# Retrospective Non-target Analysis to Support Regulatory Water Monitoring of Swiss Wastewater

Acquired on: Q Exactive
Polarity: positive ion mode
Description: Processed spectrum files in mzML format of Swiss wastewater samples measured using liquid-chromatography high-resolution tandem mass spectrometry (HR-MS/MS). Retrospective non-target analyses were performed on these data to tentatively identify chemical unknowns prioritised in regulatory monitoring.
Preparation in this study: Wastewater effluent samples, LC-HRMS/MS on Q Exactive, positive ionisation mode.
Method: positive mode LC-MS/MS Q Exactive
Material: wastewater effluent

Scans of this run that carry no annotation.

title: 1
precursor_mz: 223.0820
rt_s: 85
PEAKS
58.065:12
58.948:7
123.117:9
149.024:100
155.826:10
176.939:13
177.056:10

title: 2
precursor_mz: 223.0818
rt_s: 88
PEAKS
58.066:11
71.091:7
92.005:8
116.037:9
119.050:8
134.982:8
149.024:100
177.057:11

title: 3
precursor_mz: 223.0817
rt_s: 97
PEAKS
58.065:7
65.929:9
82.039:8
88.908:9
149.024:100
176.940:11

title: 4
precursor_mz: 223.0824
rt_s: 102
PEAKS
58.066:8
73.048:6
132.939:6
149.024:100
149.060:8
178.049:6
216.906:6

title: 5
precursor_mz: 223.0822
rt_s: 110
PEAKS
58.066:6
128.971:8
149.024:100
179.127:9

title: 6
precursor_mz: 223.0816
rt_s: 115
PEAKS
71.004:6
74.887:6
120.053:8
149.024:100
158.929:7
161.061:7

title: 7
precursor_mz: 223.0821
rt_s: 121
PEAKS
149.024:100
152.905:8
212.939:10

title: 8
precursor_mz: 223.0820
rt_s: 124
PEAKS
52.963:9
78.017:10
149.024:100
161.887:9
210.844:11

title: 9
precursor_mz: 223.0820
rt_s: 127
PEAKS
54.989:7
149.024:100
149.061:14
159.080:8
161.061:9
177.056:10
198.952:8

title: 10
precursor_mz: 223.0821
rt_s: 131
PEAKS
73.055:7
87.044:7
126.012:6
131.050:8
149.024:100
149.060:14
177.055:19
197.858:8
205.014:10

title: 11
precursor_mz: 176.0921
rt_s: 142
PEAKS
71.049:2
84.960:100
102.971:21
117.980:3
120.981:5
125.987:9
130.017:9
130.050:3
130.098:5
140.989:3
143.997:8
157.966:20
157.978:3
158.067:4

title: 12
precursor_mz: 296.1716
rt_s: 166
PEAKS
62.982:2
80.948:100
84.960:23
90.977:4
96.922:8
102.971:4
107.967:28
164.921:3
249.919:9
267.930:15
285.942:2

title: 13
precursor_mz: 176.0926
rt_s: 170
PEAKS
60.056:3
84.960:100
86.060:3
90.977:17
102.971:21
107.967:69
116.071:3
120.981:4
125.987:9
130.018:8
140.071:3
143.998:8
158.081:6
176.092:35

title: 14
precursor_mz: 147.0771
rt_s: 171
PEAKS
78.956:13
84.960:21
86.993:14
87.010:23
101.950:52
104.019:13
105.004:33
105.020:60
114.924:38
115.005:28
119.020:35
119.961:39
123.031:16
129.021:15
133.016:100
133.035:24
137.972:26
147.077:13

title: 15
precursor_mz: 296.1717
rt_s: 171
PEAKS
80.948:100
84.960:30
90.977:3
96.922:6
102.971:6
107.967:28
164.921:6
176.939:2
204.935:3
231.909:2
237.973:2
249.919:14
267.930:26
296.171:6

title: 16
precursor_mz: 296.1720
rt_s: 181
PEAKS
56.965:8
80.948:58
84.960:100
102.970:18
107.967:22
120.981:7
130.933:9
186.922:7
193.930:13
204.934:16
211.939:7
223.956:10
237.972:8
239.933:9
249.919:46
267.929:81
285.939:10
296.171:36

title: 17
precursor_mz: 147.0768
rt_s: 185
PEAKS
68.982:9
84.960:30
86.993:29
87.010:8
101.950:11
105.004:51
105.021:25
114.923:12
114.956:16
115.006:11
119.020:33
129.021:15
132.966:100
132.999:17
133.015:40
133.035:20
137.971:9
147.081:19

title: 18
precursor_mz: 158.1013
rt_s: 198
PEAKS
56.965:2
81.963:8
84.960:100
95.049:4
98.060:9
102.092:2
102.971:16
112.076:3
120.981:4
125.954:3
125.987:2
140.071:4
140.082:3
140.107:4

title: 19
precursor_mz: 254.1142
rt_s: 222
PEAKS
57.034:42
85.029:36
87.044:34
98.985:35
99.045:35
104.107:37
117.055:73
124.040:54
124.113:37
138.055:43
165.055:53
190.087:49
208.097:43
218.081:39
219.086:62
236.093:100
236.129:48
240.098:61

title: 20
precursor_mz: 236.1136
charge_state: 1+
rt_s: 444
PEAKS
90.092:3
118.087:3
178.073:100
220.082:15

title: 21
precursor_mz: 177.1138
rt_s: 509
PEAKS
86.943:18
93.071:3
96.996:5
98.984:5
100.959:100
102.938:6
114.938:5
121.102:5
131.087:5
144.948:13
148.944:5
149.024:38
149.072:4
149.097:4
159.047:6
159.081:5
159.092:5
162.959:12

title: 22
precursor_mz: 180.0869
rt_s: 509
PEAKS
64.995:28
84.960:81
85.029:100
120.081:91
121.065:75
129.982:65
134.061:49
138.092:38
148.040:36
162.055:58
162.067:48
162.092:77
163.124:69

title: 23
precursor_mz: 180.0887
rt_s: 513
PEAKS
84.960:6
85.029:3
88.931:2
92.957:2
102.972:2
120.081:3
124.051:2
129.982:2
134.012:2
134.061:2
138.092:2
142.062:3
148.040:3
162.092:4
163.063:2
180.089:100

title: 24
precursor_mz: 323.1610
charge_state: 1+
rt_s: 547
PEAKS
75.909:41
83.061:85
86.096:45
96.068:41
117.909:35
181.087:100
244.108:36
264.197:35

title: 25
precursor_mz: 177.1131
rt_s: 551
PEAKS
59.050:3
75.044:7
86.943:13
98.985:8
100.959:100
102.938:7
117.055:3
121.102:4
130.933:4
131.086:5
144.949:13
148.943:4
149.024:40
149.097:3
149.108:4
159.081:6
159.093:5
162.959:12

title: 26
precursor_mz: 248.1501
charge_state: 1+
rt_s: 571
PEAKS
99.092:100
110.854:4
118.066:6
158.076:5
178.087:8
202.086:9
203.834:5
230.081:7

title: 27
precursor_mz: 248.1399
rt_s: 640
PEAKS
58.066:29
93.946:32
202.039:27
202.086:40
230.084:50
230.105:100

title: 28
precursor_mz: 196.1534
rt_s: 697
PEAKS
73.029:38
79.016:25
119.050:35
129.838:28
136.048:36
136.076:65
136.121:86
150.128:39
151.075:45
164.044:65
164.071:59
164.107:72
168.066:29
168.080:37
178.123:100
182.045:62

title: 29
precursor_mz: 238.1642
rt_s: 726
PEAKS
90.092:3
118.086:2
135.081:2
163.076:16
181.086:2
192.082:2
193.086:24
194.097:11
195.101:100
220.136:3

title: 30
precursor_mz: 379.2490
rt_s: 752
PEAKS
58.066:37
80.948:51
82.945:29
83.061:83
84.081:30
85.866:30
135.978:36
149.060:100

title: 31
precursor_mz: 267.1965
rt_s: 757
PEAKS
58.066:100
58.076:43
59.062:41
62.982:49
73.999:41
79.899:59
80.948:90
84.030:43
95.086:50
104.974:41
114.968:47
121.067:53
128.954:80
189.129:62
193.106:69
195.067:57
221.157:56
249.148:66

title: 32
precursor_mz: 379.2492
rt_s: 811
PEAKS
58.066:34
80.948:62
83.061:68
95.086:40
96.069:37
98.061:100
115.988:26
135.119:34
139.088:37
140.080:27
149.060:89
185.060:28
197.132:31
222.921:28
332.663:30
334.746:32

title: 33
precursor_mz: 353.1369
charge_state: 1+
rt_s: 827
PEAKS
80.948:4
84.081:15
101.060:3
149.061:2
175.077:3
210.038:28
221.108:25
247.123:3
253.080:100
279.096:21

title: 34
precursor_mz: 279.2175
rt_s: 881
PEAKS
57.070:7
149.024:100
201.047:3
219.058:33

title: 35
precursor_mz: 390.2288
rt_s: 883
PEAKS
71.086:3
80.948:16
82.945:3
97.008:2
111.092:3
166.078:4
167.082:5
201.047:69
202.051:100
